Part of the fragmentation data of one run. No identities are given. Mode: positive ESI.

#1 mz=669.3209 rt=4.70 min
m/z, Abund
117.0701, 83
121.1014, 60
144.0924, 60
154.0736, 100
169.1068, 83
170.1086, 87
227.1419, 74
263.1313, 62
276.0984, 60
309.1458, 94
338.0242, 62
366.1422, 72
528.2477, 64
667.3446, 70

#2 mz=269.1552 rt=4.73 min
m/z, Abund
119.0837, 84
123.0522, 55
149.1312, 66
167.0697, 61
195.1421, 76
207.0395, 61
209.1074, 61
233.1881, 61
235.1262, 63
235.1689, 68
245.0741, 68
253.0758, 71
258.1398, 55
267.1559, 100

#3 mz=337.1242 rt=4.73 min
m/z, Abund
99.0479, 30
106.0785, 31
119.0881, 26
123.0809, 30
168.1392, 27
209.1189, 29
221.1491, 27
293.2095, 37
320.2217, 29
321.3853, 31
328.7269, 27
332.0627, 40
335.1864, 31
335.2155, 100

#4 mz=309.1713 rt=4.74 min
m/z, Abund
102.0449, 54
107.0494, 36
115.0546, 43
128.0632, 45
137.0605, 66
161.0572, 79
162.0673, 64
185.0969, 93
229.0860, 36
235.0763, 79
259.1080, 38
268.1022, 50
269.1371, 100
277.1196, 60

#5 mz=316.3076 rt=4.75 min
m/z, Abund
105.0335, 26
108.0887, 9
110.1074, 7
131.0875, 7
137.0187, 8
149.0593, 100
150.0661, 12
173.0959, 8
176.9997, 8
232.1175, 8
250.2542, 11
280.2684, 22
295.1729, 8
299.1558, 8

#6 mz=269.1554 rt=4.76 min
m/z, Abund
112.9209, 21
131.1092, 21
149.0979, 23
150.1016, 21
167.0774, 21
185.2059, 20
228.0999, 21
237.0907, 23
247.0484, 21
249.1898, 24
255.0248, 23
257.1312, 22
262.1098, 21
267.1539, 100

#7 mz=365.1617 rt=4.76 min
m/z, Abund
99.0459, 45
123.0654, 51
138.9643, 47
141.0913, 55
148.1155, 43
177.1638, 43
195.0948, 53
195.1393, 49
235.1292, 47
300.8536, 45
313.1334, 47
328.2475, 51
345.1660, 45
363.2126, 100

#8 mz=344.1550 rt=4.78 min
m/z, Abund
105.0342, 44
111.0435, 13
113.0626, 12
127.0747, 12
145.0175, 17
155.0717, 44
156.0787, 10
163.0289, 31
163.0752, 100
211.0267, 10
251.0812, 64
252.0876, 13
255.0524, 16
273.0633, 43

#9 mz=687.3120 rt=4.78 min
m/z, Abund
116.0590, 86
143.0775, 79
181.0649, 93
207.1253, 83
217.1067, 83
221.1153, 79
227.0562, 79
343.1541, 90
356.2118, 90
361.1227, 100
452.2490, 93
533.7247, 86
594.6944, 93
598.8765, 90

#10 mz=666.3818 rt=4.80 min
m/z, Abund
111.0440, 25
113.0604, 4
127.0750, 6
155.0708, 80
156.0733, 7
173.0808, 17
217.1064, 12
344.1299, 8
649.3066, 100
650.3112, 35
651.3120, 8

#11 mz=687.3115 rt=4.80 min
m/z, Abund
91.0628, 67
117.0916, 62
154.9886, 79
220.1024, 64
274.1658, 76
344.1260, 100
370.2284, 59
411.7677, 59
484.1421, 71
517.6780, 59
519.3170, 59
528.9766, 64
658.2772, 59
661.6689, 62

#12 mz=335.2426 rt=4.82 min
m/z, Abund
105.0327, 51
106.0326, 93
109.0667, 58
134.0765, 49
149.0608, 85
150.0613, 100
218.1040, 64
233.8019, 51
238.1237, 89
279.2328, 51
312.1246, 53
316.2941, 53
320.6978, 51
333.1931, 69

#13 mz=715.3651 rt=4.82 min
m/z, Abund
131.0876, 53
147.0841, 53
207.0996, 55
218.0775, 55
221.1390, 62
345.9149, 64
360.1518, 57
383.7360, 64
412.1794, 60
503.2177, 62
539.0851, 64
584.6854, 55
680.2614, 57
712.3525, 100

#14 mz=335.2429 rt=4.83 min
m/z, Abund
105.0340, 16
149.0605, 27
150.0611, 18
181.1024, 16
191.1504, 22
211.0787, 16
215.1482, 17
226.0984, 16
301.1870, 31
316.2863, 38
317.6783, 16
319.1906, 18
333.1721, 24
333.2037, 100

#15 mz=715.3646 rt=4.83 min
m/z, Abund
183.0987, 73
193.1004, 88
212.9606, 85
288.2892, 88
307.1354, 73
340.2053, 88
365.1342, 100
405.2093, 76
431.2466, 73
441.1800, 73
465.5595, 79
517.2798, 82
571.7048, 85
698.4072, 97

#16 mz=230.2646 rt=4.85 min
m/z, Abund
105.0355, 74
123.0986, 85
137.1305, 74
149.0587, 67
157.0524, 100
159.0145, 93
163.9745, 74
164.0687, 70
176.0514, 81
186.0864, 81
187.0886, 74
200.0922, 89
212.2386, 70
223.8646, 85

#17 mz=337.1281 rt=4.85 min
m/z, Abund
105.0714, 26
109.0688, 25
109.0999, 29
171.0355, 30
207.0967, 25
223.1720, 25
229.0740, 25
290.0847, 27
299.1077, 24
299.1973, 25
320.2279, 24
328.0099, 29
335.1815, 51
335.2160, 100

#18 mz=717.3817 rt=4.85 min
m/z, Abund
97.0635, 50
123.0831, 82
156.0787, 50
194.0863, 50
245.1302, 100
259.0383, 52
276.1810, 58
313.1818, 66
321.0710, 52
401.2172, 54
433.2449, 52
434.2081, 94
690.6623, 52
715.3023, 58

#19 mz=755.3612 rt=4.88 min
m/z, Abund
117.0722, 84
157.0978, 71
169.1011, 97
173.0985, 76
188.1153, 76
253.1574, 100
256.1438, 71
367.2159, 84
395.1785, 71
399.2096, 92
504.5788, 68
604.0992, 84
752.3457, 87
753.3560, 87

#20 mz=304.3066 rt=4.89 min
m/z, Abund
95.0482, 68
113.0590, 75
131.1047, 40
135.0798, 37
158.0806, 42
217.1007, 43
256.2605, 83
256.2891, 48
267.1946, 65
268.2634, 68
281.1096, 43
285.1142, 38
286.2719, 100
287.1847, 43

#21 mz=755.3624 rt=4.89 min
m/z, Abund
91.0580, 52
115.0538, 63
123.0853, 54
141.0718, 100
147.0779, 69
155.0891, 69
195.1137, 77
253.1575, 85
313.1826, 63
395.1813, 77
407.1766, 69
455.2032, 81
507.2306, 56
515.2359, 56

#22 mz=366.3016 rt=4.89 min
m/z, Abund
109.0147, 31
110.0703, 100
145.0870, 30
156.0769, 47
157.0897, 29
165.0966, 38
209.0613, 34
239.1490, 30
241.0257, 38
262.1999, 34
279.0166, 31
320.2811, 30
338.0899, 31
364.2099, 51

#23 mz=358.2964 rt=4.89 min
m/z, Abund
105.0339, 35
113.0710, 12
127.0768, 12
157.0573, 10
159.0774, 27
163.0759, 100
164.0805, 15
183.1685, 13
196.0764, 9
199.1398, 9
268.1152, 11
297.2585, 12
341.2415, 73
342.2443, 22

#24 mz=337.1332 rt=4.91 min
m/z, Abund
105.0346, 17
105.0733, 15
118.0769, 14
157.0933, 17
177.0473, 15
207.1452, 14
209.1562, 17
213.0794, 15
256.1469, 17
274.7024, 15
294.0329, 15
302.1897, 24
325.1531, 17
335.2190, 100

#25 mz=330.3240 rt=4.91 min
m/z, Abund
95.0850, 15
98.9834, 23
101.0725, 13
105.0336, 47
109.0974, 11
130.0490, 54
147.0775, 30
149.0597, 100
150.0618, 28
155.1054, 16
183.1739, 16
200.2028, 14
270.9944, 15
294.2750, 14

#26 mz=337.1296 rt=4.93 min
m/z, Abund
100.0797, 14
111.0797, 14
135.0799, 14
201.1427, 18
209.1161, 16
211.0886, 23
225.1338, 15
227.1730, 18
280.2636, 15
295.2140, 16
307.2016, 15
321.1738, 36
335.1857, 25
335.2202, 100

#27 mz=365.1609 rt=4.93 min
m/z, Abund
105.0347, 13
105.0693, 13
127.0836, 12
137.1351, 12
149.0317, 12
156.0622, 11
163.1125, 12
217.1331, 19
263.1604, 12
293.8320, 12
297.1680, 13
307.1946, 13
348.2537, 100
363.2123, 19

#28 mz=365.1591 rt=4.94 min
m/z, Abund
109.0989, 22
120.0862, 14
121.0840, 14
135.0846, 17
152.1059, 16
170.0877, 15
183.1014, 18
210.1093, 15
229.1976, 16
287.1999, 15
323.0880, 17
346.1480, 16
348.2520, 100
349.2591, 16

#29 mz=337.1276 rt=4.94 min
m/z, Abund
105.0327, 32
105.0653, 32
120.0557, 34
127.0792, 35
141.0820, 34
164.0790, 40
169.1374, 32
187.1470, 46
189.1286, 32
209.0242, 35
211.0901, 56
221.1598, 32
301.2161, 35
335.2151, 100

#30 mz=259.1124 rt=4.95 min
m/z, Abund
141.0938, 55
142.0946, 55
153.1302, 58
169.0546, 60
201.1230, 50
207.1381, 60
209.1478, 70
217.0742, 52
225.1130, 58
237.1246, 65
239.1220, 52
239.1651, 48
257.1155, 55
259.1121, 100

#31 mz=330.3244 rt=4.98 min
m/z, Abund
105.0332, 21
137.1212, 7
149.0598, 100
150.0644, 9
168.0478, 7
257.1902, 10
264.2671, 18
277.2154, 8
292.2323, 7
293.2101, 7
294.2817, 22
295.2242, 8
311.2400, 10
312.2897, 13

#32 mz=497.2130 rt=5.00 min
m/z, Abund
125.0987, 27
137.0560, 28
176.1121, 27
201.2104, 30
231.1341, 40
261.1096, 100
263.1636, 29
303.7265, 31
337.1091, 57
429.3452, 31
446.3109, 36
461.2847, 45
463.3013, 46
477.3194, 30

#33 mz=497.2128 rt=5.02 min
m/z, Abund
133.1013, 34
203.1102, 24
225.1584, 22
259.1194, 26
260.1468, 21
261.1099, 100
262.1143, 29
263.1701, 22
283.1839, 22
293.2121, 23
337.1111, 34
480.9842, 22
495.2752, 22
495.3225, 22

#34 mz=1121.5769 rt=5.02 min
m/z, Abund
107.0844, 75
173.0986, 67
191.1024, 72
200.1063, 78
325.0243, 69
331.1215, 78
337.1110, 67
388.9064, 67
389.1667, 69
413.2579, 67
618.6418, 67
693.7594, 72
818.6688, 69
1117.5270, 100

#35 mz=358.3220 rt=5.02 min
m/z, Abund
105.0323, 36
106.0381, 7
123.0854, 9
163.0751, 100
197.0103, 7
199.0670, 8
239.1681, 7
247.0798, 7
249.0621, 7
281.1865, 7
299.2235, 9
325.2359, 7
349.1508, 7
356.2907, 7

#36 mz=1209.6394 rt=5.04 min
m/z, Abund
105.0734, 68
133.0975, 60
155.0696, 100
177.0924, 55
295.1627, 57
307.1806, 60
583.2917, 57
619.4034, 57
635.2798, 55
945.2784, 57
956.2037, 62
1047.7886, 62
1130.6876, 70
1205.5946, 62

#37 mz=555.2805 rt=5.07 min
m/z, Abund
107.0856, 48
116.0590, 48
145.1001, 69
173.1334, 65
223.2046, 45
261.1106, 63
281.1364, 55
313.1124, 48
337.0981, 100
367.2120, 50
495.2162, 76
496.2134, 53
519.3349, 98
553.3314, 61

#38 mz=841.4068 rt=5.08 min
m/z, Abund
110.0699, 58
117.0690, 100
131.0826, 63
133.1028, 81
146.1043, 71
147.0801, 67
167.0944, 58
170.1110, 69
225.1266, 58
339.1914, 63
361.1712, 87
481.2209, 81
541.2365, 88
610.0958, 60

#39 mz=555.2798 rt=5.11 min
m/z, Abund
95.0522, 42
131.0860, 39
137.0630, 69
143.1046, 62
151.1071, 39
174.1313, 73
193.0950, 41
321.1099, 75
337.1051, 100
476.7507, 45
495.2202, 77
522.3483, 50
553.2617, 58
553.3123, 52

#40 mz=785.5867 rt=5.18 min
m/z, Abund
101.9702, 7
107.0474, 7
119.0857, 15
211.2103, 9
268.2640, 100
269.2645, 17
303.1170, 9
342.2231, 7
371.3250, 89
372.3257, 26
415.2066, 14
437.1941, 8
438.1940, 10
783.3840, 9

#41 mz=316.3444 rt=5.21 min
m/z, Abund
105.0328, 39
149.0597, 100
150.0597, 17
151.1070, 7
163.1427, 7
171.1005, 8
205.1272, 9
207.1350, 11
219.2095, 12
251.0399, 8
270.9456, 7
278.2137, 8
279.2333, 7
285.1179, 7

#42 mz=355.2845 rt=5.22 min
m/z, Abund
101.0722, 17
102.0557, 10
109.1009, 28
112.9125, 10
129.0653, 73
130.0495, 100
135.1192, 17
147.0765, 67
162.9983, 12
191.1792, 16
209.1902, 37
226.2163, 20
321.2488, 11
338.2274, 24

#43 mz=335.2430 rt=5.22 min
m/z, Abund
105.0317, 32
107.0885, 21
149.0589, 100
149.0973, 20
150.0628, 46
155.1021, 21
157.0200, 20
191.0942, 23
263.1282, 23
270.1149, 21
290.1627, 21
295.2175, 22
317.2036, 22
333.2072, 41

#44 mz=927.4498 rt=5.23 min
m/z, Abund
144.0931, 30
181.0994, 43
213.1276, 31
243.1358, 30
305.1832, 29
322.9414, 27
507.2397, 53
509.2438, 30
567.2588, 42
687.2934, 28
747.3123, 36
923.0100, 100
924.0152, 48
925.0392, 32

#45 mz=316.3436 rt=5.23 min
m/z, Abund
91.0536, 8
105.0339, 47
106.0479, 14
106.0820, 13
107.0968, 11
123.0766, 9
149.0590, 100
150.0654, 15
163.0739, 18
185.1238, 9
205.0987, 9
205.1528, 9
261.2244, 9
279.2322, 11

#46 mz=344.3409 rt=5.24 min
m/z, Abund
105.0342, 18
123.1156, 9
137.1363, 6
147.0751, 6
163.0756, 100
164.0783, 20
215.0899, 6
225.2199, 12
278.2843, 14
296.2967, 7
308.2952, 57
309.2963, 17
310.2987, 9
326.3046, 9

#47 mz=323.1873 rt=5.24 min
m/z, Abund
105.0719, 4
133.0647, 5
151.0713, 6
167.0785, 5
176.0881, 10
189.0860, 6
230.1260, 5
269.1212, 4
281.1167, 10
285.2776, 5
305.1976, 4
320.8443, 4
321.1096, 100
321.2030, 30

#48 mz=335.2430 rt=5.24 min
m/z, Abund
105.0347, 54
106.0356, 34
119.0925, 39
149.0635, 66
149.0925, 37
150.0641, 59
168.1123, 31
177.0951, 32
245.1334, 35
297.1680, 35
316.6726, 38
319.2144, 31
323.0987, 37
333.2043, 100

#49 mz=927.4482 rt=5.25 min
m/z, Abund
129.0736, 52
131.0832, 44
141.0706, 79
167.0904, 53
183.1147, 47
195.1169, 44
221.1314, 52
222.1366, 51
507.2397, 48
567.2568, 55
627.2705, 48
923.0224, 100
924.0100, 58
925.0156, 60

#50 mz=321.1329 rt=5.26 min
m/z, Abund
97.0985, 55
105.0341, 58
117.0679, 83
136.0888, 60
173.0724, 67
177.0977, 83
181.1238, 60
247.0922, 65
251.1091, 55
281.1865, 58
309.6740, 73
319.0974, 60
319.1570, 58
319.1889, 100

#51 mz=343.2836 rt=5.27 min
m/z, Abund
105.0328, 34
106.0375, 7
109.1020, 7
130.0497, 21
148.0793, 7
149.1628, 7
163.0753, 100
164.0817, 13
193.1197, 7
214.2178, 10
296.2159, 7
302.1588, 7
331.6861, 7
333.1797, 7

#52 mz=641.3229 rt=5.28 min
m/z, Abund
129.0750, 59
142.9823, 46
143.0829, 56
145.0998, 43
169.1036, 60
185.1302, 41
192.9981, 44
199.1451, 51
233.0982, 43
267.1622, 48
333.1724, 44
537.2383, 59
581.2589, 100
623.3933, 56

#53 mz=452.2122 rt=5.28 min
m/z, Abund
113.0604, 37
155.0684, 100
181.0569, 23
192.0987, 28
199.0612, 22
214.0790, 25
222.0802, 23
251.0782, 98
255.0586, 30
263.0958, 21
273.0654, 68
343.1209, 22
347.1547, 31
361.1172, 23

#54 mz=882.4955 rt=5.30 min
m/z, Abund
111.0440, 23
113.0584, 8
155.0700, 100
156.0741, 8
173.0807, 40
174.0904, 11
217.1069, 22
247.0891, 10
389.1857, 14
390.1845, 8
433.2025, 8
759.6280, 9
865.4060, 60
866.4099, 27

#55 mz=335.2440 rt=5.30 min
m/z, Abund
94.0680, 27
110.9729, 26
136.0569, 24
149.0609, 100
150.0618, 45
167.0338, 28
173.0593, 24
209.0413, 26
227.0233, 27
302.2037, 24
315.1746, 26
320.2386, 28
332.0991, 28
333.2059, 42

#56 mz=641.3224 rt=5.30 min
m/z, Abund
93.0660, 66
107.0852, 80
111.0777, 76
145.1006, 63
147.1010, 66
157.1047, 100
166.0920, 59
257.1387, 61
259.1727, 71
295.6960, 61
337.1003, 71
439.2484, 76
581.2662, 83
639.3490, 63

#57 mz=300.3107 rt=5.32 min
m/z, Abund
95.0883, 9
149.0245, 3
181.0596, 5
252.2671, 19
253.2774, 3
258.2527, 5
261.1002, 3
264.2703, 4
282.2785, 100
283.1103, 3
283.2800, 15

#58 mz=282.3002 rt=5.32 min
m/z, Abund
105.0306, 76
111.1175, 83
125.1343, 79
133.0838, 76
161.1277, 97
202.1111, 79
205.0559, 79
262.1647, 97
265.1382, 83
266.2563, 79
269.1321, 93
271.0569, 79
272.0267, 79
280.1372, 100

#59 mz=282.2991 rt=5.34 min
m/z, Abund
93.0717, 57
95.0851, 90
121.0971, 52
127.9728, 60
149.1277, 76
151.1095, 52
153.0859, 62
154.9984, 60
168.1355, 57
189.0246, 60
239.9836, 62
252.2670, 100
264.2678, 79
280.2299, 52

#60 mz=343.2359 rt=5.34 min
m/z, Abund
95.0832, 10
105.0330, 48
125.0987, 15
137.0939, 9
151.0752, 9
163.0761, 100
171.1006, 12
227.1298, 13
265.0174, 13
265.2161, 9
289.1842, 14
305.2150, 9
307.1896, 15
341.1608, 9

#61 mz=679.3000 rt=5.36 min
m/z, Abund
105.0334, 12
149.0658, 9
224.0610, 8
336.1004, 8
337.1052, 86
338.1044, 30
339.1079, 15
365.1367, 100
366.1340, 32
367.1440, 8
376.8418, 8
496.2346, 8
521.2556, 13
581.1807, 10

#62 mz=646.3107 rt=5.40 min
m/z, Abund
105.0334, 14
149.0598, 83
150.0624, 9
315.1227, 33
316.1246, 5
332.1493, 5
337.1046, 100

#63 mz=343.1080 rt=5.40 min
m/z, Abund
105.0346, 52
106.0366, 9
149.0585, 52
163.0738, 100
164.0788, 24
177.0043, 11
226.9842, 10
265.0134, 12
267.0139, 15
269.0047, 11
283.0278, 21
325.2083, 12
341.0776, 21
341.2806, 12

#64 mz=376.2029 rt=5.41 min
m/z, Abund
105.0340, 28
149.0597, 100
150.0627, 12

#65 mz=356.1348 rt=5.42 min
m/z, Abund
105.0331, 26
149.0597, 100
160.9896, 5
163.0742, 4
197.0073, 4
197.0353, 3
207.8354, 4
215.0176, 5
267.0589, 3
295.1454, 3
337.2326, 6
339.2505, 5
341.2155, 3
354.0869, 5

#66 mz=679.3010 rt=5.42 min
m/z, Abund
163.0412, 4
231.1369, 3
284.7047, 3
311.0854, 3
333.2012, 5
337.1048, 51
338.1069, 11
339.1084, 5
365.1352, 100
366.1370, 22
367.1486, 7
391.1561, 4
400.0768, 4
677.4059, 4

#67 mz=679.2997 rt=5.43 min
m/z, Abund
105.0329, 6
158.0905, 4
228.1809, 4
241.0688, 5
264.8239, 4
268.1509, 4
321.1747, 4
337.1030, 59
338.1084, 10
365.1354, 100
366.1369, 27
367.1442, 6
401.2760, 4
677.4214, 5

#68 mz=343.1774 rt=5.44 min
m/z, Abund
91.0591, 8
105.0337, 37
106.0362, 12
109.0998, 12
111.0811, 14
163.0752, 100
164.0782, 13
195.1114, 8
217.1358, 8
219.1092, 8
245.1113, 8
334.6946, 8
341.0980, 8
341.2026, 8

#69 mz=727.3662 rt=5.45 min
m/z, Abund
95.0877, 44
105.0709, 51
107.0844, 61
129.0682, 75
143.0831, 45
145.1022, 56
159.1162, 73
169.0969, 43
286.1850, 52
427.2124, 100
434.0767, 57
543.9988, 40
547.2438, 48
667.3013, 52

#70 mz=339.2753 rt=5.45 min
m/z, Abund
337.1054, 100

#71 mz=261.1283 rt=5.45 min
m/z, Abund
93.0698, 32
105.0774, 44
111.0818, 32
153.0883, 37
161.1301, 37
170.1291, 32
171.0964, 44
173.1351, 35
198.1938, 32
215.0636, 32
219.2035, 38
225.1833, 100
226.1910, 35
244.2033, 35

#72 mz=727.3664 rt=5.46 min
m/z, Abund
105.0703, 72
117.0708, 80
119.0847, 100
131.0866, 78
143.0846, 58
145.0994, 72
257.1569, 58
280.1739, 56
337.1034, 88
359.1865, 56
367.1877, 78
416.0617, 78
487.2303, 70
667.3076, 82

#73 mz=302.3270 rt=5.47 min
m/z, Abund
109.1000, 18
111.9869, 11
113.0649, 9
167.1006, 10
183.1055, 9
193.1032, 10
202.0885, 11
254.2927, 15
266.1882, 11
266.2829, 22
269.2046, 20
284.2960, 100
285.2940, 18
286.2950, 12

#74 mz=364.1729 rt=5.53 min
m/z, Abund
105.0305, 52
115.0415, 45
135.0797, 45
163.0727, 40
165.0759, 70
195.1002, 37
213.9364, 40
220.1345, 40
225.1663, 37
288.2990, 47
305.1064, 90
313.1824, 37
323.1134, 57
341.1320, 100

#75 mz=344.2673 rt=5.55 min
m/z, Abund
105.0339, 35
106.0363, 11
163.0756, 100
164.0786, 20
166.1687, 7
173.1272, 10
193.1236, 18
215.0634, 7
268.1476, 7
291.1919, 8
305.1118, 8
310.2093, 6
323.1234, 7
341.1237, 12

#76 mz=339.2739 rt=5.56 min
m/z, Abund
160.0541, 3
221.1506, 3
321.2401, 3
323.1152, 3
337.1035, 100
337.2374, 10

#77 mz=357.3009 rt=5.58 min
m/z, Abund
95.0863, 4
105.0342, 15
129.0660, 29
130.0495, 59
131.0523, 6
137.1344, 4
147.0762, 35
148.0793, 6
163.0747, 100
211.2066, 7
228.2290, 19
311.2696, 5
339.2667, 5
340.2584, 4

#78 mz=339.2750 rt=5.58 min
m/z, Abund
103.0450, 3
137.0302, 3
140.9944, 4
147.1370, 3
163.0717, 4
173.1349, 3
183.1011, 5
207.1222, 3
275.1968, 4
279.2257, 3
319.1944, 3
330.1738, 3
337.1049, 100
337.2348, 6

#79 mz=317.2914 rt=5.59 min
m/z, Abund
96.0803, 5
97.0337, 5
105.0337, 20
123.1161, 5
124.1552, 6
125.1253, 5
149.0598, 100
150.0614, 11
235.2418, 6
254.2580, 6
265.9510, 6
281.2555, 10
297.2983, 12
301.2225, 6

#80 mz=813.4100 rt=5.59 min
m/z, Abund
121.1012, 74
141.0712, 83
155.0864, 72
181.1049, 78
183.1145, 60
195.1099, 72
209.1311, 71
252.1795, 93
311.2061, 100
433.2057, 64
497.2847, 67
513.2391, 64
573.2751, 57
732.3430, 57

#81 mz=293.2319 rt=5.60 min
m/z, Abund
91.0532, 31
95.0516, 48
109.1019, 52
121.1014, 30
128.1212, 33
151.1104, 100
159.1133, 43
163.1135, 42
171.1030, 32
184.0414, 31
191.1459, 32
223.1320, 56
275.2021, 86
291.1916, 55

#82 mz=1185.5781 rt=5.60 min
m/z, Abund
209.1428, 56
765.3361, 76
826.3540, 75
826.4028, 56
885.3813, 59
887.3885, 47
945.4133, 69
946.4011, 63
1005.4204, 100
1006.4291, 65
1125.4866, 96
1180.5461, 56
1181.5172, 50
1182.5201, 50

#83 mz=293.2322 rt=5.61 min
m/z, Abund
91.0552, 15
95.0524, 18
137.0982, 14
141.0889, 10
151.1124, 100
152.1162, 28
163.1073, 14
177.1283, 20
179.1055, 13
223.1302, 15
247.2056, 21
275.2008, 15
276.2002, 13
291.1888, 14

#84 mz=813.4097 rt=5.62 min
m/z, Abund
91.0533, 34
107.0864, 39
119.0859, 52
121.0997, 100
131.0848, 37
143.0713, 49
169.0959, 46
183.1120, 33
195.1124, 37
222.1305, 33
251.1817, 51
311.1953, 45
506.0269, 37
810.3979, 40

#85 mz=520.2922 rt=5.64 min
m/z, Abund
105.0339, 26
117.0895, 14
163.0762, 100
164.0762, 11
195.1059, 8
207.0674, 12
214.1344, 8
221.1192, 12
261.1208, 8
298.1559, 9
311.2189, 11
340.9293, 8
369.1313, 11
517.3126, 9

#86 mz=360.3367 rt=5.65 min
m/z, Abund
96.0921, 5
104.0709, 7
105.0329, 20
105.0742, 5
119.0165, 4
121.0686, 5
122.0817, 4
163.0755, 100
164.0763, 14
231.1068, 5
243.1294, 5
293.1473, 5
344.2563, 5
346.6770, 5

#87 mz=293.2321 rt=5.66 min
m/z, Abund
141.0913, 51
148.8934, 43
149.1312, 38
157.1246, 42
160.0618, 38
209.9507, 42
219.1387, 45
219.1770, 40
227.0634, 53
247.2078, 40
276.2140, 40
277.2120, 40
289.0932, 42
291.1935, 100

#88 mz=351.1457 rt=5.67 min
m/z, Abund
108.0184, 79
109.0645, 86
133.0997, 93
144.0685, 86
149.1336, 76
151.1069, 100
178.9998, 83
183.1415, 76
238.0406, 79
249.1905, 93
257.2267, 76
318.2630, 86
330.1847, 83
331.2225, 79

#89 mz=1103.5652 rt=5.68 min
m/z, Abund
143.1059, 75
175.1580, 91
196.1236, 81
237.1169, 78
275.2530, 75
276.0023, 75
325.2319, 81
337.1654, 81
353.2119, 75
601.2530, 100
949.3904, 91
1043.4493, 84
1099.4596, 91
1101.4430, 100

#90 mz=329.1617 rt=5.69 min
m/z, Abund
95.0191, 5
105.0332, 20
119.0493, 15
149.0596, 100
150.0618, 9
163.0736, 12
164.0813, 9
257.1342, 6
275.1441, 5
281.9302, 7
293.2112, 6
317.0616, 6
321.1284, 6
323.1876, 5

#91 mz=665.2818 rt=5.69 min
m/z, Abund
105.0361, 9
167.1082, 8
243.1448, 10
248.7576, 8
269.1873, 9
329.1738, 11
337.1031, 77
338.1121, 21
351.1185, 100
352.1265, 41
353.1214, 14
406.1901, 8
527.2836, 8
662.3892, 13

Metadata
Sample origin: Homo sapiens
Instrument: maXis
Material: skin swab
Data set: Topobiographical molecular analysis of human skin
